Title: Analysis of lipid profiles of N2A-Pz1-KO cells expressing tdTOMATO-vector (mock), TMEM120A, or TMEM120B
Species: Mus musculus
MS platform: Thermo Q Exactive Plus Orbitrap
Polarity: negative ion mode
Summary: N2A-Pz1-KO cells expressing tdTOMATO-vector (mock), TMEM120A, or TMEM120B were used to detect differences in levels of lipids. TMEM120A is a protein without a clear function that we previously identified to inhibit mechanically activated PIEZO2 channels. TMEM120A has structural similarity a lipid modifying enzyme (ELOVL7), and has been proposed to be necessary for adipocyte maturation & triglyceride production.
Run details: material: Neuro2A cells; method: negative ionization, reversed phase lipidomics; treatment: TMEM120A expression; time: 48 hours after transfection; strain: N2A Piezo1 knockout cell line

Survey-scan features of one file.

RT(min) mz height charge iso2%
13.92 860.632 1.8e5 - -
13.92 232.975 9.0e4 - -
13.92 847.346 8.5e4 - -
13.92 215.129 8.5e4 - -
13.92 597.473 6.8e4 - -
13.93 738.545 2.3e5 1 -
13.93 382.377 1.2e5 - -
13.93 1143.557 1.1e5 - -
13.93 236.971 8.8e4 - -
13.94 529.447 2.1e5 - -
13.94 825.546 1.9e5 - -
13.95 1114.524 2.3e5 1 -
13.95 730.574 2.0e5 - -
13.95 298.156 1.7e5 - -
13.95 833.637 1.3e5 - -
13.95 832.324 1.2e5 - -
13.95 620.430 7.4e4 - -
13.96 866.631 3.1e5 1 -
13.96 780.556 2.7e5 - -
13.96 780.572 2.6e5 - -
13.96 819.651 2.0e5 - -
13.96 257.239 1.7e5 - -
13.96 808.593 1.3e5 - -
13.96 782.566 1.2e5 - -
13.96 293.176 1.1e5 - -
13.96 623.489 1.0e5 - -
13.96 917.421 9.3e4 - -
13.96 220.147 8.7e4 - -
13.96 810.530 8.4e4 - -
13.97 922.642 1.4e5 - -
13.97 571.497 1.3e5 - -
13.97 560.501 1.2e5 - -
13.98 791.565 2.2e5 - -
13.98 645.557 1.4e5 - -
13.98 892.646 1.3e5 - -
13.98 530.450 9.2e4 - -
13.98 271.228 8.7e4 - -
13.98 217.003 7.0e4 - -
13.98 714.545 2.4e5 1 -
13.98 918.624 1.6e5 - -
13.98 499.364 1.5e5 - -
13.98 313.164 1.3e5 - -
13.98 764.563 1.2e5 - -
13.98 874.560 1.2e5 1 -
13.98 867.597 1.1e5 - -
13.98 913.636 1.1e5 - -
13.98 527.395 1.0e5 - -
13.98 528.450 8.1e4 - -
13.98 1126.656 7.4e4 - -
13.99 623.014 2.3e5 - -
13.99 781.575 2.1e5 - -
13.99 902.613 1.9e5 - -
13.99 633.619 1.6e5 - -
13.99 898.298 1.1e5 - -
13.99 257.240 1.1e5 - -
13.99 450.364 7.6e4 - -
13.99 309.172 6.1e4 - -
14.00 982.327 3.1e5 - -
14.00 605.478 2.3e5 - -
14.00 1142.554 1.7e5 - -
14.00 427.379 1.5e5 - -
14.00 756.583 1.2e5 - -
14.00 211.098 8.3e4 - -
14.00 761.519 7.3e4 - -
14.00 241.145 7.3e4 - -
14.00 315.254 4.3e4 - -
14.01 912.633 1.9e5 - -
14.01 878.631 1.7e5 - -
14.01 802.562 9.2e4 - -
14.01 772.558 6.6e4 - -
14.02 586.516 2.3e5 1 -
14.02 449.361 2.3e5 - -
14.02 784.549 1.8e5 - -
14.02 561.494 1.2e5 - -
14.02 882.625 1.2e5 - -
14.02 689.550 1.2e5 - -
14.02 815.646 1.1e5 - -
14.02 731.579 9.8e4 - -
14.02 621.474 9.2e4 - -
14.02 835.534 7.8e4 - -
14.02 773.576 7.4e4 - -
14.03 833.639 2.0e5 - -
14.03 473.382 1.7e5 - -
14.03 903.617 1.3e5 - -
14.04 435.420 2.8e5 1 -
14.04 660.550 1.0e5 - -
14.04 805.298 8.5e4 - -
14.04 463.452 4.9e4 - -
14.05 472.386 1.1e5 - -
14.05 569.526 8.8e4 - -
14.05 879.634 8.1e4 - -
14.05 599.500 4.8e4 - -
14.05 1154.969 1.4e5 1 -
14.05 555.384 9.4e4 - -
14.05 542.489 7.9e4 - -
14.05 270.252 5.6e4 - -
14.06 823.584 2.5e5 - -
14.06 792.614 2.2e5 - -
14.06 930.634 2.0e5 1 -
14.06 429.375 1.8e5 - -
14.06 474.386 9.5e4 - -
14.06 715.565 9.1e4 - -
14.06 279.163 7.3e4 - -
14.06 313.078 5.5e4 - -
14.06 325.311 5.1e4 - -
14.07 818.573 2.9e5 1 -
14.07 527.446 1.9e5 - -
14.07 634.622 9.5e4 - -
14.07 1070.877 9.0e4 - -
14.07 226.058 7.9e4 - -
14.07 524.024 7.1e4 - -
14.07 673.506 6.1e4 - -
14.08 626.564 2.9e5 - -
14.08 814.643 2.2e5 - -
14.08 773.589 1.1e5 - -
14.08 395.380 1.1e5 - -
14.08 606.481 1.1e5 - -
14.08 910.648 1.0e5 - -
14.08 564.535 8.1e4 - -
14.08 755.572 7.3e4 - -
14.08 908.662 6.0e4 - -
14.08 257.176 4.0e4 - -
14.09 757.561 2.3e5 - -
14.09 741.564 6.7e4 - -
14.09 649.504 6.0e4 - -
14.09 847.412 5.2e4 - -
14.10 897.645 2.4e5 - -
14.10 850.637 2.3e5 1 -
14.10 602.509 1.5e5 - -
14.10 824.577 1.5e5 1 -
14.10 793.617 1.3e5 - -
14.10 731.570 1.1e5 - -
14.10 525.379 9.1e4 - -
14.11 659.546 2.6e5 - -
14.11 686.574 9.6e4 1 -
14.11 647.465 7.2e4 - -
14.11 935.659 5.8e4 - -
14.11 225.150 5.0e4 - -
14.11 438.440 1.9e5 - -
14.11 541.521 1.2e5 - -
14.11 1004.282 8.0e4 - -
14.11 788.527 7.1e4 - -
14.11 908.358 7.0e4 - -
14.11 474.286 6.8e4 - -
14.12 450.440 2.3e5 - -
14.12 555.536 1.2e5 - -
14.12 834.564 8.6e4 - -
14.12 773.592 8.5e4 - -
14.12 824.293 8.1e4 - -
14.12 840.661 5.7e4 1 -
14.12 647.573 5.3e4 - -
14.12 1042.844 5.2e4 - -
14.12 624.920 4.7e4 - -
14.12 845.833 4.2e4 - -
14.13 266.151 2.1e5 - -
14.13 772.573 1.6e5 - -
14.13 643.496 1.3e5 - -
14.13 881.650 1.0e5 - -
14.13 892.609 7.4e4 - -
14.13 839.567 5.1e4 - -
14.13 215.092 5.0e4 - -
14.13 389.270 4.9e4 - -
14.13 201.941 4.1e4 - -
14.14 740.561 1.3e5 - -
14.14 849.318 9.6e4 - -
14.14 797.583 9.2e4 - -
14.14 556.539 8.3e4 - -
14.14 832.664 7.7e4 - -
14.14 846.052 6.1e4 - -
14.15 850.604 2.1e5 1 -
14.15 866.675 8.1e4 - -
14.15 755.626 5.9e4 - -
14.16 473.282 2.2e5 - -
14.16 920.641 1.4e5 1 -
14.16 628.536 1.3e5 - -
14.16 467.411 5.9e4 - -
14.16 885.645 5.4e4 - -
14.16 998.258 5.3e4 - -
14.17 834.624 1.2e5 - -
14.17 419.389 9.4e4 - -
14.17 851.564 6.5e4 - -
14.17 427.054 6.1e4 - -
14.17 815.565 5.4e4 - -
14.18 579.393 1.7e5 1 -
14.18 757.578 8.4e4 - -
14.18 798.601 7.2e4 - -
14.18 575.445 6.6e4 - -
14.18 677.683 5.5e4 - -
14.18 228.205 5.3e4 - -
14.18 782.571 2.8e5 - -
14.18 934.656 1.4e5 1 -
14.18 884.641 8.6e4 - -
14.18 700.546 8.2e4 - -
14.18 766.578 7.8e4 - -
14.18 286.000 7.0e4 - -
14.18 629.538 6.7e4 - -
14.18 888.573 5.2e4 - -
14.19 954.646 2.8e5 - -
14.19 880.646 1.7e5 - -
14.19 651.949 1.2e5 1 -
